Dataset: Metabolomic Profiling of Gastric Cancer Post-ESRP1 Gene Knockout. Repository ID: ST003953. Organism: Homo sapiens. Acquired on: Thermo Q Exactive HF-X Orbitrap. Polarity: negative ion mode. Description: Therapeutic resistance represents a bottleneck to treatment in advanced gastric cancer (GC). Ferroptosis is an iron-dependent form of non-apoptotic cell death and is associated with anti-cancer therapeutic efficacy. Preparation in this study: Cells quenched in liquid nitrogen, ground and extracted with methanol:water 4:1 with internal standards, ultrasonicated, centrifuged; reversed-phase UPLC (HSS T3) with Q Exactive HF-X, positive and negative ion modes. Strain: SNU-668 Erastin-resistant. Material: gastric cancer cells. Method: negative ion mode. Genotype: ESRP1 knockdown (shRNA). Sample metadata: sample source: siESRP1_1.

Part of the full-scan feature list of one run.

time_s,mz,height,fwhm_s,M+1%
446,576.8747,1.5e6,2,-
446,456.8613,1.5e6,2,-
446,338.8862,1.5e6,3,-
446,465.8934,1.5e6,2,-
446,253.9222,1.4e6,3,-
446,486.8538,1.4e6,2,-
446,92.9588,1.1e6,6,-
446,254.9749,1.1e6,3,-
446,570.8422,1.1e6,2,-
446,558.8151,1.0e6,3,-
446,403.9287,1.0e6,2,-
446,436.8663,8.1e5,2,-
446,692.7597,7.8e5,2,-
446,580.8717,7.0e5,2,-
447,462.8953,3.3e6,3,-
447,500.9188,3.2e6,2,-
447,454.8635,3.1e6,3,-
447,464.8925,2.6e6,3,-
447,112.9846,2.6e6,6,-
447,502.9172,2.1e6,2,-
447,251.9251,1.9e6,6,-
447,155.9780,1.7e6,2,-
447,472.9240,1.6e6,2,-
447,330.9171,1.6e6,2,-
447,226.9657,1.6e6,3,-
447,106.9561,1.5e6,5,-
447,466.8905,1.5e6,2,-
447,340.8835,1.4e6,4,-
447,340.9460,1.4e6,2,-
447,453.8680,1.3e6,3,-
447,348.9152,1.3e6,2,-
447,566.8466,1.0e6,2,-
447,102.9877,9.1e5,3,-
447,540.8191,7.1e5,2,-
447,163.0010,3.2e6,5,-
447,225.9067,2.1e6,4,-
447,322.8857,1.4e6,4,-
447,575.7847,1.2e6,3,-
447,332.9144,1.1e6,2,-
447,121.9546,1.0e6,6,-
447,509.8781,8.1e5,2,-
447,530.7894,7.5e5,2,-
447,341.8846,6.7e5,2,-
447,434.8688,5.6e5,3,-
447,604.8022,5.6e5,2,-
448,328.8577,1.6e6,5,-
448,312.8569,1.6e6,6,-
448,218.9339,1.4e6,6,-
448,320.8883,1.3e6,4,-
448,398.8424,6.0e5,3,-
448,353.8162,5.5e5,4,-
448,165.8364,2.3e6,4,-
448,270.7874,1.6e6,3,-
448,191.8576,1.6e6,3,-
448,266.7939,1.2e6,3,-
448,193.8537,7.5e5,4,-
448,442.8374,7.1e5,4,-
448,342.8811,6.0e5,3,-
448,269.9000,5.4e5,9,-
449,189.8611,2.2e6,3,-
449,268.7908,1.6e6,4,-
449,336.7950,1.0e6,5,-
449,244.7978,1.0e6,4,-
449,299.7722,8.0e5,6,-
449,448.7355,7.0e5,4,-
449,246.7945,4.4e5,6,-
449,174.8281,2.6e6,4,-
449,314.7916,2.0e6,6,-
449,445.7415,1.2e6,5,-
449,310.8598,1.0e6,8,-
449,176.8253,1.0e6,3,-
449,161.9020,9.7e5,7,-
449,479.7909,9.6e5,4,-
449,206.7885,9.5e5,9,-
449,258.7619,9.5e5,4,-
449,447.7386,8.3e5,5,-
449,260.7587,8.2e5,8,-
449,118.9297,7.2e5,11,-
449,244.9382,7.2e5,9,-
449,278.9076,5.6e5,5,-
449,372.8299,5.4e5,4,-
449,293.8002,5.1e5,13,-
449,303.8287,4.9e5,7,-
449,335.8190,4.2e5,4,-
450,308.8001,2.5e6,5,-
450,444.7405,2.5e6,5,-
450,338.7918,2.2e6,5,30
450,208.9050,2.1e6,16,-
450,298.7713,2.1e6,7,-
450,442.7432,2.0e6,5,-
450,330.7605,1.5e6,6,30
450,301.7692,1.5e6,6,-
450,294.7962,1.4e6,9,-
450,309.8010,9.8e5,5,-
450,305.7636,9.8e5,5,-
450,337.8163,8.1e5,7,-
450,318.8019,8.0e5,5,-
450,341.7901,6.5e5,5,-
450,326.7660,6.3e5,4,-
450,426.6802,5.4e5,5,-
450,222.8818,5.2e5,8,-
450,366.7955,4.9e5,9,-
450,396.7508,4.9e5,10,-
450,347.8447,4.5e5,3,-
450,138.9138,4.4e5,3,-
450,154.8976,2.3e6,13,-
450,328.7633,1.4e6,7,-
450,268.8788,9.8e5,4,-
450,386.7220,8.6e5,4,-
450,388.7192,8.4e5,5,-
450,270.8758,8.4e5,7,-
450,374.8270,7.6e5,5,-
450,204.7911,7.5e5,7,-
450,424.6834,7.4e5,5,-
450,339.8131,6.9e5,6,-
450,157.8705,6.7e5,9,-
450,414.6541,6.5e5,4,-
450,398.7478,6.2e5,8,-
450,458.7214,5.1e5,3,-
450,306.8222,4.9e5,6,-
450,354.6812,4.3e5,2,-
450,273.8935,4.1e5,8,-
451,319.7353,1.6e6,7,-
451,324.7258,1.5e6,8,37
451,258.8499,1.1e6,7,-
451,260.8470,1.1e6,12,-
451,364.7983,9.8e5,6,-
451,300.7417,8.4e5,8,-
451,252.8152,7.5e5,9,-
451,112.8950,5.6e5,8,-
451,150.9531,5.4e5,9,-
451,157.9435,5.2e5,10,-
451,132.8992,5.2e5,13,-
451,208.8425,5.0e5,3,-
451,416.6516,4.3e5,4,-
451,284.7675,1.6e6,9,-
451,156.8947,1.5e6,12,-
451,253.8279,1.4e6,10,-
451,288.8787,9.7e5,9,-
451,306.7600,9.0e5,7,-
451,329.7846,7.9e5,5,-
451,327.7874,7.2e5,7,-
451,380.6875,7.2e5,7,-
451,308.7734,6.8e5,6,-
451,157.9146,5.6e5,8,-
451,301.8318,5.0e5,5,-
451,469.7625,4.2e5,5,-
451,396.6880,3.9e5,3,-
451,295.7971,3.8e5,4,-
451,157.9453,3.6e5,5,-
451,212.8530,3.6e5,6,-
452,292.7992,1.9e6,9,-
452,316.7373,1.6e6,8,-
452,250.8181,1.4e6,9,-
452,290.8022,9.9e5,10,-
452,345.7534,8.7e5,6,-
452,390.7165,7.5e5,4,-
452,155.9458,6.8e5,11,-
452,302.7387,6.4e5,4,-
452,310.7705,5.7e5,8,-
452,354.7698,5.0e5,5,-
452,184.9731,3.6e5,7,-
452,227.8095,2.8e6,9,-
452,286.8815,1.2e6,10,-
452,248.8211,9.1e5,10,-
452,130.8616,8.0e5,5,-
452,347.7506,6.9e5,7,-
452,148.8629,5.5e5,10,-
452,250.8345,5.2e5,8,-
452,194.9558,4.0e5,10,-
453,251.8308,2.2e6,9,-
453,249.8336,1.5e6,9,-
453,378.6901,9.5e5,7,-
453,362.8016,7.7e5,4,-
453,204.8483,4.3e5,8,-
453,193.9589,4.1e5,2,-
453,209.9544,4.0e5,3,-
453,186.9240,2.4e6,10,-
453,146.8658,1.3e6,14,-
453,286.7648,9.7e5,8,-
453,317.7381,7.1e5,6,-
453,162.8779,6.4e5,16,-
453,376.6930,5.9e5,8,-
453,326.7232,5.7e5,7,-
453,296.7935,5.3e5,6,-
453,356.7667,4.4e5,4,-
453,242.7863,4.4e5,11,-
453,300.9048,4.2e5,6,-
453,303.0940,4.0e5,5,-
453,183.9265,3.9e5,6,-
453,200.8732,3.3e5,12,-
453,142.9488,3.0e5,6,-
454,108.9009,3.0e6,13,-
454,282.7704,1.6e6,9,26
454,230.8030,1.5e6,9,-
454,298.7445,8.6e5,8,-
454,178.8826,7.5e5,7,-
454,238.7921,4.7e5,7,-
454,394.6649,4.5e5,2,-
454,382.6847,3.8e5,7,-
454,336.7093,3.7e5,9,-
454,180.8797,3.5e5,2,-
454,288.7620,3.4e5,6,-
454,130.8943,2.9e5,2,-
454,144.8688,1.3e6,16,-
454,160.8804,7.9e5,14,-
454,138.9517,7.8e5,9,-
454,280.7734,7.4e5,8,-
454,196.8790,6.9e5,11,-
454,130.9170,6.7e5,12,-
454,182.8855,5.5e5,7,-
454,140.9490,5.3e5,13,-
454,214.8501,4.8e5,5,-
454,182.9763,4.5e5,11,-
454,158.9192,4.3e5,9,-
454,168.8536,4.0e5,7,-
454,396.6622,3.1e5,4,-
455,182.9742,5.8e5,10,-
455,198.8761,8.6e5,13,-
455,151.8732,7.8e5,13,-
455,136.8620,7.5e5,12,-
455,160.8049,7.5e5,7,-
455,152.8830,5.4e5,16,-
455,91.0052,5.3e5,2,-
455,188.8472,4.1e5,13,-
455,334.7120,4.1e5,5,-
455,184.8798,2.8e5,2,-
456,156.8649,1.4e6,12,-
456,210.9023,6.2e5,8,-
456,182.9465,5.0e5,14,-
456,338.8864,3.2e5,5,-
456,221.8884,3.0e5,7,-
456,314.8541,2.9e5,13,-
456,134.8640,1.3e6,14,-
456,240.7892,7.9e5,9,-
456,173.8420,6.7e5,7,-
456,197.7961,6.3e5,6,-
456,195.7996,4.9e5,13,-
456,137.8909,3.7e5,7,-
456,186.9309,3.6e5,11,-
457,132.8668,2.2e6,14,-
457,154.8679,2.1e6,13,-
457,176.8358,1.6e6,12,-
457,175.8390,5.8e5,10,-
457,150.8859,4.9e5,12,-
457,302.7388,3.1e5,3,-
457,176.8856,8.7e5,7,-
457,482.8588,5.3e5,7,-
457,199.7547,4.5e5,15,-
457,376.9099,1.6e6,16,-
457,378.9070,1.2e6,12,-
457,393.9000,9.8e5,6,-
457,211.9523,5.4e5,10,-
457,394.9010,4.4e5,10,-
457,480.8609,3.9e5,10,-
457,219.8913,3.2e5,12,-
457,209.8920,3.1e5,10,-
458,138.8910,5.3e5,8,-
458,128.8652,3.5e5,8,-
458,184.8675,3.2e5,12,-
458,197.8164,4.6e5,5,-
458,178.8331,3.2e5,5,-
459,195.7621,7.3e5,15,-
459,152.8712,6.2e5,7,-
459,195.8209,4.1e5,14,-
459,462.8952,3.6e5,4,-
459,242.8793,3.3e5,6,-
459,148.0429,2.8e5,2,-
459,197.7546,1.2e6,8,-
459,197.8566,1.1e6,10,-
459,195.8603,8.8e5,18,-
459,371.8764,2.9e5,5,-
459,303.0966,2.8e5,7,-
460,169.8332,9.1e5,11,-
460,197.8181,6.6e5,7,-
460,199.8151,3.4e5,8,-
460,155.9141,3.0e5,3,-
460,171.8307,5.0e5,12,-
461,150.9530,2.9e5,3,-
461,131.8890,2.7e6,7,-
462,197.7575,1.1e6,17,-
462,197.7966,6.3e5,11,-
462,379.9085,4.9e5,8,-
462,199.7935,3.7e5,3,-
463,181.9167,3.6e5,8,-
465,170.8465,6.5e5,16,-
465,96.9590,2.5e6,7,-
465,111.0189,1.7e6,29,-
465,135.9199,3.2e5,19,-
466,197.8620,5.6e5,5,-
466,320.8883,3.3e5,13,-
466,163.8965,1.2e6,17,-
466,165.8937,5.0e5,10,-
466,121.0285,5.7e5,26,-
466,150.9531,3.0e5,5,-
467,130.0863,1.6e6,23,-
468,112.9846,2.5e6,2,-
468,197.7967,6.6e5,8,-
471,197.7988,4.5e5,2,-
471,144.9225,3.8e5,18,-
471,150.9531,2.8e5,3,-
471,112.9846,2.8e6,1,-
471,195.8000,4.5e5,18,-
472,96.9590,3.7e6,8,-
472,112.9846,2.6e6,8,-
473,185.8743,2.8e5,11,-
473,96.9590,3.7e6,5,-
474,110.9250,3.5e6,3,-
475,122.8931,1.2e6,18,-
